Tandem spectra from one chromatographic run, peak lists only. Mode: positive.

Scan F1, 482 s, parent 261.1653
**Dominant [above 60% of base peak]** 175.063,261.165
**Major [25-60%]** 147.071
**Minor [5-25%]** 200.204,176.849,188.069,190.086,146.060,124.108,184.886,244.182,176.067,177.073

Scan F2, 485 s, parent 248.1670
**Dominant [above 60% of base peak]** 124.087
**Minor [5-25%]** 125.090,165.089,107.951,206.139
**Trace [below 5%]** 189.117,148.086

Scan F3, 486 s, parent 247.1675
**Dominant [above 60% of base peak]** 124.086
**Major [25-60%]** 247.165
**Minor [5-25%]** 165.118,232.998,111.120,245.064
**Trace [below 5%]** 206.978

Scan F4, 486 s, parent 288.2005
**Dominant [above 60% of base peak]** 286.309
**Major [25-60%]** 186.052
**Minor [5-25%]** 147.063,188.074,175.061,260.881,206.184,286.180,245.940,230.855

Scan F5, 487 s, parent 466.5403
**Dominant [above 60% of base peak]** 466.537
**Minor [5-25%]** 126.023,323.275,121.099,83.085,177.127,242.294,267.134,417.759,147.107,149.136,447.425,297.136,133.101,248.169,356.186,357.265,351.188

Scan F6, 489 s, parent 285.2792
**Dominant [above 60% of base peak]** 188.071,243.201,86.095,89.060
**Major [25-60%]** 265.259,147.063,146.060,198.089,202.084,227.140,217.067,190.166,236.877,227.897,145.116

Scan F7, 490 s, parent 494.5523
**Dominant [above 60% of base peak]** 98.992,162.913,85.105,207.173,355.245,363.287,324.151,377.220
**Major [25-60%]** 453.344,473.502,79.055,491.687,418.862

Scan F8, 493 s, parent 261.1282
**Dominant [above 60% of base peak]** 175.061,261.132
**Minor [5-25%]** 190.087,203.089,189.078,216.102,176.045,177.080,176.066,231.025

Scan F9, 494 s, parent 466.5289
**Dominant [above 60% of base peak]** 341.289,214.220,162.907
**Major [25-60%]** 90.064,89.057,256.259,168.055,111.041,189.163,249.092,451.322,127.022,331.270,390.129,229.185,136.117,242.231,342.285

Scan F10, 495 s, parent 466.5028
**Dominant [above 60% of base peak]** 466.498
**Minor [5-25%]** 243.252,143.112,198.131,228.230,103.059,191.144,229.186,356.271,324.402,119.086,299.069,449.096,116.994,341.277,439.821,214.220,250.092

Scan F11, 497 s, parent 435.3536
**Dominant [above 60% of base peak]** 98.984
**Minor [5-25%]** 116.994,433.302,267.173
**Trace [below 5%]** 317.093,268.193,85.102,155.163,149.132

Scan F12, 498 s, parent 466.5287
**Dominant [above 60% of base peak]** 466.534
**Minor [5-25%]** 323.269,123.072,119.078,83.085,161.129,284.814,163.110,163.147,358.219,356.083,214.215,405.325,213.165

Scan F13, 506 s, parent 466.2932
**Dominant [above 60% of base peak]** 421.354,345.199,183.208,203.181,253.238,171.029,115.076,126.023,162.137,446.420,128.880,163.148,199.148,216.186,163.907,98.985,149.132,318.162

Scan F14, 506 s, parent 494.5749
**Dominant [above 60% of base peak]** 98.984
**Major [25-60%]** 492.561,193.090
**Minor [5-25%]** 455.344,87.045,116.996,242.282,344.749,391.752,435.380,108.087,433.991,491.454,267.173,375.180,493.049,165.074,491.556

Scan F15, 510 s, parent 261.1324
**Dominant [above 60% of base peak]** 261.129,175.060
**Minor [5-25%]** 147.058,176.067,191.078,165.061,147.120,188.065,231.027,146.061

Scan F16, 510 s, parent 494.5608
**Dominant [above 60% of base peak]** 98.983
**Major [25-60%]** 242.286,267.174,155.013,99.109,268.169,376.217
**Minor [5-25%]** 379.189,481.305,85.101,485.705,375.409,422.342,321.206,373.095,433.402,204.137,492.245

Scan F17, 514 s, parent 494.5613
**Dominant [above 60% of base peak]** 494.567
**Minor [5-25%]** 98.983
**Trace [below 5%]** 492.543,242.284,288.007,265.172,312.039,155.178,439.172,357.813,85.103,268.946,311.295,408.193,431.822,435.309,451.125,229.047

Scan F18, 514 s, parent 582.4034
**Dominant [above 60% of base peak]** 582.402
**Minor [5-25%]** 117.092,85.104,173.153,188.111,283.264,213.191,280.298,234.235,117.057,166.075,190.910,284.814,157.124,189.156,214.157,240.887,316.200

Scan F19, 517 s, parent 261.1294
**Dominant [above 60% of base peak]** 175.063,261.128
**Major [25-60%]** 188.069,176.064
**Minor [5-25%]** 159.056,125.081,231.037,177.050,163.004,252.074,162.058,189.079,231.873,246.050

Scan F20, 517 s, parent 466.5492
**Dominant [above 60% of base peak]** 297.243,423.335,349.188,375.158,232.175,169.032,324.278
**Major [25-60%]** 343.102,347.221,267.144,267.827,432.357,362.042,149.132,298.085,351.213,282.213,295.103

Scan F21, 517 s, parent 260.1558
**Dominant [above 60% of base peak]** 175.064,176.074
**Major [25-60%]** 90.980,147.062,158.057,218.101
**Minor [5-25%]** 224.150,246.056,187.153,232.023,189.059,87.043,198.184,188.075

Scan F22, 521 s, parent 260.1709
**Dominant [above 60% of base peak]** 175.061
**Minor [5-25%]** 231.032,223.167,159.839,174.058,188.067,201.078,146.059,219.104,189.077,162.053,176.067,225.885

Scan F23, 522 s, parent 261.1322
**Dominant [above 60% of base peak]** 175.063,261.133
**Major [25-60%]** 188.068
**Minor [5-25%]** 147.067,189.159,206.115,107.911,158.060,176.069,162.056,177.069,205.894

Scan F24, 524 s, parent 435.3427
**Dominant [above 60% of base peak]** 98.984
**Minor [5-25%]** 433.298,180.978,194.996,267.177
**Trace [below 5%]** 214.999,164.986,198.015

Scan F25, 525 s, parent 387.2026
**Dominant [above 60% of base peak]** 385.270
**Major [25-60%]** 341.195,385.171,191.141,339.346,151.100,278.911
**Minor [5-25%]** 83.086

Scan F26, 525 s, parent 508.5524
**Dominant [above 60% of base peak]** 508.545
**Minor [5-25%]** 243.241,465.365,467.356,168.926,506.445,326.338,241.268,175.133,283.186,224.040,256.262,387.285,449.772,280.269,505.323,506.571

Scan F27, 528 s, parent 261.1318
**Dominant [above 60% of base peak]** 175.064,261.129
**Major [25-60%]** 146.060
**Minor [5-25%]** 176.063,147.071,190.081,188.070,246.052,133.093,245.091,214.895

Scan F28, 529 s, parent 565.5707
**Dominant [above 60% of base peak]** 265.253,310.307,565.569,282.275
**Major [25-60%]** 283.264,311.314,281.297
**Minor [5-25%]** 282.311,107.086,135.116,562.324,563.377,233.232,266.255,285.977,299.304,309.323,125.135

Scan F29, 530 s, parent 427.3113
**Dominant [above 60% of base peak]** 141.056,165.095,137.098,167.071,381.332,87.045,77.060,143.975,412.404,354.337,163.114,166.094,351.228,412.334

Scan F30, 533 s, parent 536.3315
**Dominant [above 60% of base peak]** 282.279
**Minor [5-25%]** 419.237,87.044,477.293,366.187,309.113,239.153,371.111,372.169,407.321,283.259,89.061,372.095,158.943,193.191,478.293,344.298,499.273

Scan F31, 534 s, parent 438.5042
**Dominant [above 60% of base peak]** 438.509,98.984
**Minor [5-25%]** 295.735,251.181,100.990,236.017,354.817,421.285,421.355,262.835
**Trace [below 5%]** 174.112,116.991,267.176,436.492,436.226,436.083

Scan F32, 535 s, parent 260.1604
**Dominant [above 60% of base peak]** 175.061
**Minor [5-25%]** 176.060,119.935,189.090,258.281,77.005,90.939,160.078,146.058,169.120,188.048,200.112
**Trace [below 5%]** 189.076

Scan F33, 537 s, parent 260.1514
**Dominant [above 60% of base peak]** 175.061
**Major [25-60%]** 147.070
**Minor [5-25%]** 176.055,188.067,200.105,244.127,189.071,203.066,188.028,202.083,242.144,231.029

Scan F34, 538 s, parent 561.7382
**Dominant [above 60% of base peak]** 282.280,310.311
**Minor [5-25%]** 327.336,309.325,299.303,559.381,283.284,311.315,281.291
**Trace [below 5%]** 559.523,175.135

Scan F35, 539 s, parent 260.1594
**Dominant [above 60% of base peak]** 175.065
**Major [25-60%]** 188.072
**Minor [5-25%]** 147.063,146.040,174.050,176.065,121.065,175.110,200.056,181.123,231.028
**Trace [below 5%]** 110.058,175.028

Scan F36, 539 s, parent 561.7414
**Dominant [above 60% of base peak]** 282.277,310.310
**Minor [5-25%]** 299.306,559.380,281.297,327.337,311.312,309.330,283.276
**Trace [below 5%]** 117.081,186.119

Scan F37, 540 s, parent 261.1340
**Dominant [above 60% of base peak]** 261.132,175.064
**Major [25-60%]** 190.077
**Minor [5-25%]** 188.063,176.065,147.065,200.109,174.055,163.003

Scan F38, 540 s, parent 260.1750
**Dominant [above 60% of base peak]** 175.063
**Major [25-60%]** 188.070
**Minor [5-25%]** 176.068,231.033,130.069,248.265,133.052,160.050,257.203,147.062

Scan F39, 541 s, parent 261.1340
**Dominant [above 60% of base peak]** 261.132
**Major [25-60%]** 175.062,188.066
**Minor [5-25%]** 176.067,189.098,231.028,177.064,148.090,243.116,251.913,202.089,254.184,245.153,162.057,247.899

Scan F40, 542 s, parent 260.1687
**Dominant [above 60% of base peak]** 175.064
**Major [25-60%]** 176.068,186.095,146.064,188.071
**Minor [5-25%]** 102.109,182.122,231.030,258.169,108.062,189.074

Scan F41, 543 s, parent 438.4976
**Dominant [above 60% of base peak]** 98.985,438.501
**Minor [5-25%]** 239.154,179.177,436.360,87.043,364.777,427.319,193.008,377.229,89.060,377.275
**Trace [below 5%]** 436.536

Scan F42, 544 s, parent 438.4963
**Dominant [above 60% of base peak]** 98.984
**Minor [5-25%]** 116.994,212.238,239.149,267.163,436.344,288.975,121.097,195.124,188.148,421.353
**Trace [below 5%]** 352.145,202.179,177.168,113.130

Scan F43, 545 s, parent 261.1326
**Dominant [above 60% of base peak]** 261.130,175.061
**Major [25-60%]** 188.069
**Minor [5-25%]** 176.064,147.071,191.101,152.873,259.034,246.052,219.870

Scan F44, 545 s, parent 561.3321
**Dominant [above 60% of base peak]** 282.279
**Major [25-60%]** 310.312,559.381
**Minor [5-25%]** 309.326,299.308,281.295,559.514,313.196,327.333
**Trace [below 5%]** 245.090,309.247,263.288,311.312,515.325,321.070,511.319,90.973

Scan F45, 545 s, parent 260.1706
**Dominant [above 60% of base peak]** 175.064
**Major [25-60%]** 176.066,258.282
**Minor [5-25%]** 90.978,200.109,246.052,231.025,203.874,130.066,147.065,225.886,241.265,219.879

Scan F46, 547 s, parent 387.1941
**Dominant [above 60% of base peak]** 387.196
**Major [25-60%]** 385.256
**Minor [5-25%]** 341.190,239.752,339.342,385.354,342.193,205.161,242.117,80.949,149.132,385.143
**Trace [below 5%]** 322.322

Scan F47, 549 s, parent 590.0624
**Dominant [above 60% of base peak]** 587.546
**Major [25-60%]** 588.549,588.383
**Minor [5-25%]** 310.307,233.173,187.144,239.082,327.341,543.369,476.183,590.055,81.032,175.140,567.365,117.105,282.700,133.106,186.122

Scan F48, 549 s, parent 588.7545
**Dominant [above 60% of base peak]** 558.019,233.174,133.085,186.128,117.088,302.165
**Major [25-60%]** 175.133,366.313,313.214,445.319,416.250,585.072,542.417,157.103,210.920,423.174,349.323,192.991

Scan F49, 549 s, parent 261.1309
**Dominant [above 60% of base peak]** 261.129,175.064
**Minor [5-25%]** 130.929,188.074,214.156,190.079,146.062,203.083,231.017,147.079,175.039

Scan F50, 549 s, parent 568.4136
**Dominant [above 60% of base peak]** 310.310,282.279,565.568
**Major [25-60%]** 566.566,327.335
**Minor [5-25%]** 311.314,283.288,299.308,309.322,281.297,117.090,282.242
**Trace [below 5%]** 283.258,312.316,328.336,175.130,87.043,565.472

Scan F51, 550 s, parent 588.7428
**Dominant [above 60% of base peak]** 244.163,558.029,248.166,117.091,118.085,585.590,286.855,293.169
**Major [25-60%]** 432.362,586.421,186.125,203.137,263.947,175.130,90.977,309.951,206.142,535.027

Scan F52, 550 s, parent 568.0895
**Dominant [above 60% of base peak]** 310.311,282.278,565.566
**Major [25-60%]** 566.568,311.312,283.281
**Minor [5-25%]** 299.304,327.336,281.294,309.328,300.307
**Trace [below 5%]** 565.335,298.277,137.104

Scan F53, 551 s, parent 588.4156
**Dominant [above 60% of base peak]** 215.141,558.025,81.027
**Major [25-60%]** 242.972,325.202,93.071,293.212,401.767,440.222,545.372,252.009,311.134,585.903,111.117,302.190,543.353,109.101,249.109

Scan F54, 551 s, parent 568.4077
**Dominant [above 60% of base peak]** 282.279,310.310,565.569
**Major [25-60%]** 566.572,283.283
**Minor [5-25%]** 299.308,309.327,311.318,281.293,327.338,312.319,175.137,117.091
**Trace [below 5%]** 565.348,548.574

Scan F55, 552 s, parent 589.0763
**Dominant [above 60% of base peak]** 587.549
**Minor [5-25%]** 587.495,117.089,558.018,586.404,247.828,215.141,443.337,586.052,299.072,308.007,177.088,318.138,309.325,570.194,270.924,525.444,554.389

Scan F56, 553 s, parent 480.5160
**Dominant [above 60% of base peak]** 480.520
**Minor [5-25%]** 478.350,212.237,225.232,341.203,357.067,190.903,296.101,283.280,98.981,384.298,421.261,477.778,82.943,130.051,478.264,409.430

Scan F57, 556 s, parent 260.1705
**Dominant [above 60% of base peak]** 175.063,188.068
**Major [25-60%]** 232.254
**Minor [5-25%]** 258.160,241.278,202.100,176.069,147.072,189.083,214.094,245.088,231.029

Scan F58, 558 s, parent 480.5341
**Dominant [above 60% of base peak]** 313.151,159.119,477.338,478.103,256.267,465.236,477.436,478.052,283.149,371.111,131.086,271.283,128.149,229.248,433.343
**Major [25-60%]** 98.983,283.171,387.233

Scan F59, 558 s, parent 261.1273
**Dominant [above 60% of base peak]** 261.130,175.061
**Minor [5-25%]** 188.074,189.074,174.053,211.875,258.980,124.085,175.025,201.133,176.069,214.112

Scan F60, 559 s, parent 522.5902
**Dominant [above 60% of base peak]** 190.902
**Major [25-60%]** 491.779,270.316
**Minor [5-25%]** 117.093,290.827,84.091,308.836,382.307,520.299,175.134,123.120,89.064,495.824,206.930,319.889,363.832,449.214,298.280

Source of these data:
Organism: Homo sapiens
Instrument: maXis impact HD
Material: stool (fecal swab)
Extract: 90% ethanol-water
Method: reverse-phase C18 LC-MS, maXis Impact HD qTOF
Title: American Gut Phase 1 - Metabolomics
MassIVE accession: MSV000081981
